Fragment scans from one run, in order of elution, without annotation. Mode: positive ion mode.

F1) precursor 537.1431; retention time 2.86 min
177.0204: 15
205.0155: 46
223.0276: 91
224.0298: 17
241.0360: 100
242.0389: 31
259.0488: 25
371.0786: 31
372.0808: 14
389.0923: 15

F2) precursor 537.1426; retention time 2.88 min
205.0157: 53
206.0197: 9
223.0266: 100
224.0292: 14
241.0371: 83
242.0405: 14
259.0501: 15
371.0787: 55
372.0845: 9
389.0911: 17

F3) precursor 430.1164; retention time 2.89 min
149.0354: 9
183.1998: 9
205.0148: 49
223.0279: 74
224.0292: 12
225.0303: 12
241.0376: 100
242.0420: 11
259.0477: 22
282.0639: 10

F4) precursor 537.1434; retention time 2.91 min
194.2252: 7
205.0176: 55
206.0203: 17
223.0280: 92
241.0370: 100
242.0403: 9
259.0501: 35
371.0803: 71
372.0802: 18
389.0880: 21

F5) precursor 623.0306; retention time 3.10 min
264.1218: 24
393.9392: 23
404.1519: 35
425.4612: 23
523.7331: 25
540.0051: 64
541.0081: 25
558.0167: 33
562.3027: 24
623.0337: 100

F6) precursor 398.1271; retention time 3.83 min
147.9842: 15
189.0204: 73
190.0223: 13
207.0325: 100
208.0406: 16
225.0433: 76
239.1741: 13
248.0616: 16
250.0900: 15
266.0742: 17

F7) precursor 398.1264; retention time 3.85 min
189.0200: 89
190.0277: 13
207.0323: 49
208.0371: 26
208.9490: 11
225.0425: 100
226.0406: 16
243.0555: 21
248.0574: 16
313.2004: 12

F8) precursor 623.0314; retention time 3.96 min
177.0612: 18
247.1802: 21
394.0408: 19
417.9697: 24
477.9873: 25
495.9871: 19
540.0095: 51
540.9019: 19
541.0090: 20
623.0295: 100

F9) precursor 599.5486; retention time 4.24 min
140.1472: 22
189.0713: 17
217.0634: 14
300.7835: 14
315.9384: 15
323.0443: 15
371.1743: 15
379.0007: 16
504.2537: 16
599.5438: 100

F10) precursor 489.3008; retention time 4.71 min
158.9078: 14
249.1785: 16
302.0982: 19
311.0392: 17
312.9949: 14
320.9753: 14
413.2731: 35
426.2978: 16
470.2975: 38
489.3040: 100

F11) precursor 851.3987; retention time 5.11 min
184.0788: 9
303.2085: 9
365.2747: 10
416.2131: 9
437.1927: 100
438.2053: 9
439.2183: 8
598.0208: 8
671.8436: 8
722.9960: 11

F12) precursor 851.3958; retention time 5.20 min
207.1403: 12
226.9941: 14
293.1620: 16
437.1508: 12
437.1932: 100
438.1974: 40
474.8067: 12
624.2354: 14
707.7802: 12
730.0470: 13

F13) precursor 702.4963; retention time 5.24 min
165.0245: 13
184.0727: 100
185.0775: 13
215.9753: 15
288.2906: 66
289.2957: 36
384.2468: 14
404.3877: 17
437.0024: 15
579.9835: 14

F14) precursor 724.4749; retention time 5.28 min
184.0756: 12
185.0721: 10
209.0960: 11
309.2016: 11
310.2659: 19
410.1805: 11
437.1932: 100
438.0794: 12
438.1989: 46
439.1963: 16

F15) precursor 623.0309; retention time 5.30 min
142.9428: 34
206.1087: 38
288.2915: 73
391.1980: 36
405.1435: 35
477.9847: 88
533.2103: 35
540.0121: 58
558.0122: 34
623.0359: 100

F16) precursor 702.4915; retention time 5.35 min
176.0659: 8
184.0734: 50
197.0891: 9
288.2888: 100
288.3566: 16
289.1562: 8
289.2974: 20
319.1156: 10
437.1959: 12
589.6503: 9

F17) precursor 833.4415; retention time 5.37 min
140.0721: 8
184.0732: 59
334.0253: 8
343.1068: 8
419.2962: 8
420.2474: 11
435.2068: 8
437.1909: 100
438.2009: 26
444.6938: 10

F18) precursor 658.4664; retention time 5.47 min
122.0555: 12
241.2018: 13
244.2652: 100
245.2654: 25
379.9421: 11
437.1963: 27
438.1823: 19
451.1060: 13
469.6581: 13
520.5044: 11

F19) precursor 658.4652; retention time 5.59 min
135.0844: 6
199.1230: 5
236.2200: 4
244.2625: 100
245.2655: 21
246.2729: 5
288.2880: 5
415.2320: 5
437.1955: 15
438.1970: 7

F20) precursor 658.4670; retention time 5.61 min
229.1192: 5
242.2843: 6
244.2625: 100
245.1019: 6
245.2662: 18
257.2505: 5
437.1920: 16
437.4760: 5
438.1909: 7
531.1329: 5

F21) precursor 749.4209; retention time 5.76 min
119.0880: 7
129.0598: 6
182.1070: 7
184.0741: 18
282.1353: 8
335.2152: 10
418.9676: 7
437.1961: 100
438.1982: 27
439.1992: 9

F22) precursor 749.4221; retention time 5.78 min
119.0846: 8
184.0705: 7
335.2195: 19
336.2238: 5
337.2356: 8
437.1945: 100
437.2466: 5
438.1973: 15
439.1942: 6
565.1876: 6

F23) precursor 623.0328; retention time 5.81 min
104.1049: 31
124.0909: 24
162.0531: 24
184.0704: 32
287.1595: 23
437.1931: 44
438.1989: 32
540.0070: 53
541.0103: 25
623.0325: 100

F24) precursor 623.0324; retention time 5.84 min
264.0415: 45
302.8941: 35
361.2733: 38
363.9646: 44
439.4124: 34
447.0918: 35
477.9885: 43
500.9598: 40
546.9262: 37
623.0331: 100

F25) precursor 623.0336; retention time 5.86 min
103.9955: 25
111.0854: 24
164.9201: 25
393.9911: 22
418.1096: 20
437.1932: 67
478.0135: 20
540.0018: 68
540.3772: 20
623.0338: 100

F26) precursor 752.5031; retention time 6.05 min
239.0543: 14
262.0838: 12
274.1223: 14
344.2196: 12
357.1470: 12
386.0018: 15
437.1911: 100
438.1994: 30
479.1994: 12
527.0814: 12

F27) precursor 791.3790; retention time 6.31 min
183.8979: 11
184.0724: 100
185.0724: 12
185.0913: 12
247.8599: 11
260.9306: 11
354.9051: 11
407.1817: 60
408.1923: 13
489.3227: 11

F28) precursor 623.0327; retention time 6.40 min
135.0046: 48
138.1382: 43
311.2744: 41
322.2411: 45
392.2920: 48
406.6976: 43
427.1523: 45
504.8328: 41
540.0025: 67
623.0408: 100

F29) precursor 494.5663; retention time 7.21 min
114.9929: 7
133.0872: 11
184.0731: 9
242.2813: 8
257.2828: 7
277.2286: 7
284.1756: 7
305.2092: 7
307.1048: 10
494.5667: 100

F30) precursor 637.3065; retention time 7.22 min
184.0746: 21
211.1102: 13
250.2532: 13
361.1773: 24
393.0942: 14
393.1245: 15
525.1804: 32
581.2441: 100
582.2454: 23
637.3029: 18

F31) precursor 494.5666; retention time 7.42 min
97.0805: 7
133.0858: 11
177.1156: 6
196.1195: 4
199.0505: 5
209.0819: 5
242.0453: 6
384.3876: 5
478.5047: 5
494.5676: 100

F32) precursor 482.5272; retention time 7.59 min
104.1087: 13
107.8885: 13
121.0690: 14
127.0485: 13
133.0828: 15
213.0690: 14
255.1504: 14
465.3521: 19
480.5112: 35
482.5266: 100

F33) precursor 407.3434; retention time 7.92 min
184.0727: 100
185.0751: 30
250.1741: 14
264.2697: 20
364.2486: 12
364.2979: 11
368.3993: 12
405.1798: 12
405.3017: 19
407.3408: 37

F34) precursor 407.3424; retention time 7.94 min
95.0871: 15
126.0044: 20
141.8539: 18
184.0727: 100
212.0899: 14
215.2279: 16
237.1311: 24
264.2694: 35
384.3438: 14
407.3414: 82

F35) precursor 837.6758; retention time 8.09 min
184.0724: 100
185.0765: 30
186.0708: 17
204.0913: 9
575.5004: 21
576.4972: 11
577.5169: 10
578.5197: 8
579.5380: 7
837.6804: 7

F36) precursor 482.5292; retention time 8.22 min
124.0839: 12
199.0551: 18
216.2088: 13
226.2576: 16
254.2803: 47
258.2766: 27
464.5229: 13
480.5116: 53
480.5601: 12
482.5279: 100

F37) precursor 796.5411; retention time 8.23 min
153.9332: 10
162.9558: 14
184.0732: 100
204.0900: 11
496.5679: 11
496.6078: 10
602.5638: 13
654.5637: 11
739.4767: 10
796.5313: 13

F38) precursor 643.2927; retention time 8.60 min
134.1051: 11
151.1101: 11
169.1894: 9
246.1315: 11
271.1617: 10
301.0968: 12
333.2834: 10
505.3634: 10
511.1893: 12
643.2910: 100

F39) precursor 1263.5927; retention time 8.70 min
509.2512: 9
621.3109: 24
622.3163: 16
640.6220: 9
643.2944: 100
643.3781: 12
644.2959: 26
645.3076: 13
773.5912: 9
1070.4680: 10

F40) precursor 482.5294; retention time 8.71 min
106.0875: 4
226.2512: 15
240.2660: 5
254.2838: 20
258.2740: 21
286.3103: 5
464.5215: 10
465.5203: 6
480.5137: 44
482.5292: 100

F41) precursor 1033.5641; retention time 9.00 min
413.2651: 100
414.2705: 28
415.2724: 8
416.2953: 6
622.3112: 15
643.2894: 56
644.2933: 19
645.2988: 8
661.3249: 6
722.7053: 6

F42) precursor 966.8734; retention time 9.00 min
184.0732: 21
341.3652: 13
343.1394: 13
349.2365: 16
351.2395: 17
479.3031: 14
494.5648: 100
495.5694: 32
621.3010: 15
643.3037: 25

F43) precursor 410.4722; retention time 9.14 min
134.0687: 8
153.1259: 9
176.1718: 13
184.0735: 23
212.2325: 8
264.2714: 15
343.0784: 11
347.3404: 9
408.4588: 8
410.4733: 100

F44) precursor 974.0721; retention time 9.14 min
421.4045: 7
441.0641: 8
490.4316: 8
494.5667: 100
495.3673: 7
495.5698: 60
495.6695: 6
496.3674: 8
496.5695: 12
633.6082: 7

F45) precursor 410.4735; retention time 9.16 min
65.0939: 6
122.0930: 6
124.9961: 6
149.1355: 6
184.0714: 21
185.0752: 7
186.2239: 6
264.2712: 10
338.0639: 8
410.4725: 100

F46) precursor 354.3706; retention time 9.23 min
98.9833: 18
116.1058: 18
124.9999: 60
184.0731: 100
185.0740: 24
264.2686: 33
265.2711: 16
284.2919: 51
285.3006: 15
354.3700: 58

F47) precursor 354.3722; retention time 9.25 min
104.1087: 11
124.9997: 34
139.1091: 11
184.0723: 100
224.2377: 11
264.2666: 42
265.2704: 13
284.2943: 44
285.2906: 11
354.3714: 34

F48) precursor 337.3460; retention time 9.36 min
95.0836: 100
116.1063: 61
124.0845: 63
175.1577: 79
254.1380: 56
270.3185: 66
296.1543: 66
306.2735: 70
322.3383: 57
335.1612: 56

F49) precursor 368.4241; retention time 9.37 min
94.0822: 11
107.0832: 11
178.0900: 13
224.2091: 11
236.2362: 13
283.3223: 13
308.3293: 11
322.2206: 11
338.2616: 10
368.4252: 100

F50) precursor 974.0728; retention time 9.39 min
137.8279: 4
184.0725: 4
419.3788: 3
474.9243: 3
480.4973: 3
494.5672: 100
495.5698: 55
495.6706: 4
496.5704: 12
497.5444: 4

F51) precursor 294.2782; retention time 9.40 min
107.0604: 14
110.0634: 10
121.1044: 10
124.1197: 12
132.0601: 14
132.0852: 9
135.0787: 12
149.0990: 9
229.1227: 8
294.2803: 100

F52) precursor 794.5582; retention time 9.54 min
184.0728: 100
185.0776: 15
341.3074: 13
494.5696: 18
536.5685: 17
538.5963: 14
651.5301: 17
666.5286: 16
725.5413: 17
791.5447: 18

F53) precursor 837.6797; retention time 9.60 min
184.0746: 100
185.0745: 14
227.1969: 10
265.2441: 9
359.2393: 10
482.5249: 11
494.5664: 12
561.4549: 10
577.5068: 17
780.5877: 9

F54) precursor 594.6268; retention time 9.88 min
107.0829: 13
121.0999: 13
206.0405: 12
253.2716: 16
254.2817: 15
264.2672: 100
265.2708: 12
282.2791: 29
283.2852: 12
312.3250: 14

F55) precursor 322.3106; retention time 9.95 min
108.0930: 5
110.0605: 12
149.0283: 5
180.8214: 6
187.9577: 6
219.0446: 6
222.2067: 6
245.0944: 5
253.0815: 5
322.3105: 100

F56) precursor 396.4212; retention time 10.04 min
102.0930: 12
141.1288: 12
144.1425: 13
200.1995: 17
214.2162: 17
252.2706: 22
284.3148: 13
285.3001: 14
394.3524: 15
396.4209: 100

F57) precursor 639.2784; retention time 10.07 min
223.0501: 28
264.2692: 25
268.2969: 17
271.2060: 44
272.2079: 17
279.1143: 100
280.1164: 19
282.2815: 25
522.5667: 21
566.2449: 19

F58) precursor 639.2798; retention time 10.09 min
215.1421: 31
223.0510: 74
225.0742: 27
264.2743: 26
272.2052: 24
279.1158: 100
286.3120: 28
335.1759: 39
521.6025: 24
639.2721: 32

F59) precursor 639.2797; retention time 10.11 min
147.1144: 15
213.1639: 15
215.1439: 29
223.0524: 28
271.2054: 30
279.1132: 100
280.1174: 33
335.1783: 36
637.5568: 15
639.2882: 17

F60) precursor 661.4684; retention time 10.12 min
63.0671: 12
205.1055: 12
220.2153: 13
243.0872: 24
264.2682: 24
314.2182: 12
549.3401: 14
602.4479: 18
659.5266: 15
661.4683: 100

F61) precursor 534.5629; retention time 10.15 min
226.2560: 27
256.2662: 53
268.2978: 45
270.3140: 25
282.3170: 88
284.2968: 100
286.3095: 63
299.0601: 45
520.5870: 68
534.5659: 45

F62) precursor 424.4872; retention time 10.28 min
100.0804: 8
137.1264: 10
139.0816: 8
156.1415: 8
214.2150: 8
291.1648: 8
380.2332: 8
387.3633: 9
409.7990: 9
424.4914: 100

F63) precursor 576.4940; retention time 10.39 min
95.0810: 15
124.0326: 15
254.2807: 21
282.3146: 36
322.3146: 16
351.1759: 18
413.1471: 16
463.2984: 34
528.4810: 17
576.4951: 100

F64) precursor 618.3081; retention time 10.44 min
124.0851: 16
262.2514: 14
264.2639: 14
315.0515: 22
333.0637: 78
334.0673: 25
335.0650: 28
521.2206: 100
522.2247: 35
523.2200: 36

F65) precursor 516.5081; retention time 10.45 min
112.9761: 40
123.1221: 35
124.0834: 34
270.3214: 37
305.2247: 44
380.3526: 46
416.2757: 43
513.4335: 41
514.4247: 51
514.5303: 100

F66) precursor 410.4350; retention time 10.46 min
132.1032: 13
172.1708: 19
173.1320: 12
214.2271: 12
256.2741: 17
287.1584: 13
288.2205: 14
328.1085: 12
408.3500: 20
410.4360: 100

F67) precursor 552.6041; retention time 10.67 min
226.2503: 27
254.2822: 75
255.2920: 23
282.3147: 100
283.3203: 20
311.2948: 20
464.5092: 39
520.5809: 20
550.6305: 99
552.5998: 28

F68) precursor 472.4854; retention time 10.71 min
82.8657: 13
109.0996: 14
133.0987: 13
211.1471: 15
350.2868: 13
389.6578: 15
431.3274: 13
470.3376: 14
470.5317: 23
472.4859: 100

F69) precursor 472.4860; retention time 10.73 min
124.0884: 10
132.0997: 10
177.1274: 10
251.2344: 9
298.1788: 11
342.3373: 9
399.2110: 10
429.3344: 15
469.5239: 10
472.4865: 100

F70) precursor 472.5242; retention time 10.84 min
118.0939: 5
124.0937: 5
165.1394: 6
305.1248: 5
321.2675: 6
326.7240: 5
453.3682: 6
454.9992: 5
470.5609: 8
472.5230: 100

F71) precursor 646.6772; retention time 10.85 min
111.1043: 31
124.0966: 35
252.2880: 18
264.2892: 100
265.3098: 17
282.3017: 46
369.4089: 19
643.6379: 20
644.6540: 25
646.6713: 69

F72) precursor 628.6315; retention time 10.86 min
165.1542: 14
183.1882: 15
352.3787: 15
369.3978: 17
481.3703: 12
560.6304: 100
561.6328: 25
562.6308: 15
625.8264: 12
626.8121: 19

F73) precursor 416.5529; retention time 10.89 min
110.1363: 67
122.0420: 74
134.1093: 66
166.1800: 70
219.1525: 64
286.3370: 75
360.3138: 67
369.3360: 60
370.2268: 66
414.5081: 100

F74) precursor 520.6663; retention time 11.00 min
121.1518: 73
123.1513: 80
129.1733: 94
226.2069: 76
265.7781: 71
278.3463: 76
305.2529: 97
368.7095: 100
481.3934: 74
509.7506: 71

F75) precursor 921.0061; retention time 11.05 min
257.2168: 27
258.2484: 22
258.3251: 21
260.2238: 25
261.2112: 45
263.2798: 17
551.4881: 17
607.5778: 29
663.6567: 100
664.6636: 55

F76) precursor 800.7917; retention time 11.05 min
134.1129: 23
135.1315: 29
136.0624: 27
136.1267: 37
137.1485: 87
138.1088: 19
138.1452: 100
139.1318: 42
140.1237: 50
685.6439: 25

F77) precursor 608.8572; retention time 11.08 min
133.1277: 55
239.2190: 51
280.8738: 31
494.6761: 32
520.7418: 57
521.7543: 37
538.7509: 55
606.7315: 32
606.8713: 100
608.8586: 44

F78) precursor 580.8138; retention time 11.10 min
104.1162: 20
121.1366: 22
492.6952: 92
493.7080: 49
510.7174: 26
520.7319: 23
520.8661: 22
538.7570: 21
578.7049: 27
578.8318: 100

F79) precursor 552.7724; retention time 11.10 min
311.3889: 40
464.6595: 19
465.6584: 13
482.6851: 18
492.6998: 19
493.7005: 13
520.7335: 14
532.7010: 13
550.7972: 100
552.7686: 18

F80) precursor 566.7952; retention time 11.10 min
95.1180: 39
510.7212: 81
511.7168: 100
520.7367: 76
521.7476: 64
522.7112: 49
523.7190: 52
564.6838: 79
564.8018: 49
566.7957: 65

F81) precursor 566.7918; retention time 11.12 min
181.0897: 29
258.1704: 27
282.3541: 32
492.7103: 42
493.7047: 29
510.7112: 34
511.7186: 37
520.7336: 29
564.7798: 48
566.7990: 100

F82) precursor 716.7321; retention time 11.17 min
263.3059: 13
337.3737: 14
508.7302: 14
575.6707: 100
576.6771: 32
576.7562: 14
577.6868: 26
646.7364: 15
713.8154: 16
714.8401: 17

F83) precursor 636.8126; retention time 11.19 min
262.3282: 64
336.3900: 52
466.6700: 73
483.6685: 93
511.7067: 60
520.7324: 64
600.7648: 63
633.8031: 69
634.7892: 56
634.9066: 100

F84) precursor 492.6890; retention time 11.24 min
97.1312: 19
124.1230: 16
125.1688: 17
228.2907: 18
337.1390: 16
439.3310: 17
478.6713: 20
489.6548: 17
490.6538: 20
492.6885: 100

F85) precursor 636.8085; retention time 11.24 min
121.1359: 38
243.2187: 37
280.3348: 49
321.2973: 40
459.5177: 40
510.7155: 39
590.7484: 38
602.7682: 40
618.7878: 41
634.8976: 100

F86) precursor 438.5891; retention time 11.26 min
95.1136: 51
114.1394: 53
124.1185: 56
132.1422: 54
186.2357: 100
200.2520: 50
214.2729: 95
221.1761: 58
251.0338: 66
374.2443: 57

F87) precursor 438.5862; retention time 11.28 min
110.0996: 43
177.1154: 42
183.1319: 39
186.2332: 88
200.2541: 56
214.2715: 100
215.2704: 46
242.3063: 37
269.0145: 38
355.6612: 38

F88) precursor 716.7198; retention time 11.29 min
121.0213: 10
164.0572: 10
306.3633: 14
309.3736: 11
417.5041: 10
466.6587: 11
575.6649: 100
576.6653: 30
577.6738: 23
578.6935: 16

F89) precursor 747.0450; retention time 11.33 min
184.1212: 49
195.0564: 30
283.3376: 28
466.6581: 45
467.6599: 25
603.6863: 55
605.7222: 33
745.0291: 49
745.1110: 21
747.0492: 100

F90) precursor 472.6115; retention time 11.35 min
121.1359: 40
133.0261: 34
163.1907: 32
278.7496: 32
309.2372: 28
370.7662: 31
426.4017: 28
469.6693: 97
470.5092: 41
470.6745: 100

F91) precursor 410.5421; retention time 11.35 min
94.0912: 87
152.1096: 91
158.1035: 90
158.1943: 94
159.1962: 100
182.2350: 96
184.1212: 83
227.1944: 84
228.2894: 83
348.7401: 97

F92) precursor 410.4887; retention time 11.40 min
97.1146: 14
98.9945: 13
156.1964: 13
158.1747: 24
162.0665: 14
172.1891: 16
186.2028: 21
200.2222: 14
256.2968: 13
410.4885: 100

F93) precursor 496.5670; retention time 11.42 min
226.2629: 6
240.2759: 11
268.3078: 15
272.3029: 8
282.3240: 34
451.5224: 7
478.5497: 29
493.5745: 10
494.5859: 64
496.5658: 100

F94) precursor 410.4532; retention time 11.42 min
56.8968: 12
123.1216: 13
132.9948: 13
158.1617: 53
159.1658: 21
172.1786: 37
179.1893: 15
186.1942: 20
408.2724: 16
410.4491: 100

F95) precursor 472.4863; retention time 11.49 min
118.0848: 12
133.0646: 11
244.2612: 11
255.2860: 14
340.3513: 12
358.3844: 11
469.5400: 29
470.3128: 16
470.5435: 11
472.4866: 100

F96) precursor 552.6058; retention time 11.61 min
226.2535: 20
254.2828: 72
256.2590: 23
270.3118: 21
282.3120: 100
283.3215: 29
464.5161: 29
534.5589: 38
550.6240: 31
552.6089: 39

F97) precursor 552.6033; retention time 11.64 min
254.2830: 100
255.2872: 26
268.2964: 25
270.3128: 36
282.3136: 96
283.3122: 25
284.2915: 29
492.5550: 36
550.5054: 23
550.6190: 38

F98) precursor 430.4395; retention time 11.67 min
125.1021: 9
128.1395: 11
167.1811: 13
205.0394: 9
207.1482: 11
273.2504: 10
323.2185: 11
391.2756: 13
428.2321: 9
430.4372: 100

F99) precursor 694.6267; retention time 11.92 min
282.1410: 21
466.5387: 46
467.5363: 29
468.5434: 19
492.5361: 21
538.5909: 30
690.7884: 18
691.7847: 29
692.5046: 26
694.6327: 100

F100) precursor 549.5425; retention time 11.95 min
226.2499: 48
254.2823: 100
264.2685: 67
282.2745: 27
282.3155: 66
464.5165: 26
492.5490: 35
508.5453: 52
534.5613: 34
546.5897: 24

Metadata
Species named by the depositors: Pseudomonas aeruginosa group
Mass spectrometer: maXis
Run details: material: sputum culture in artificial CF medium; setting: pH 8
Title: WinCF pH Experiments
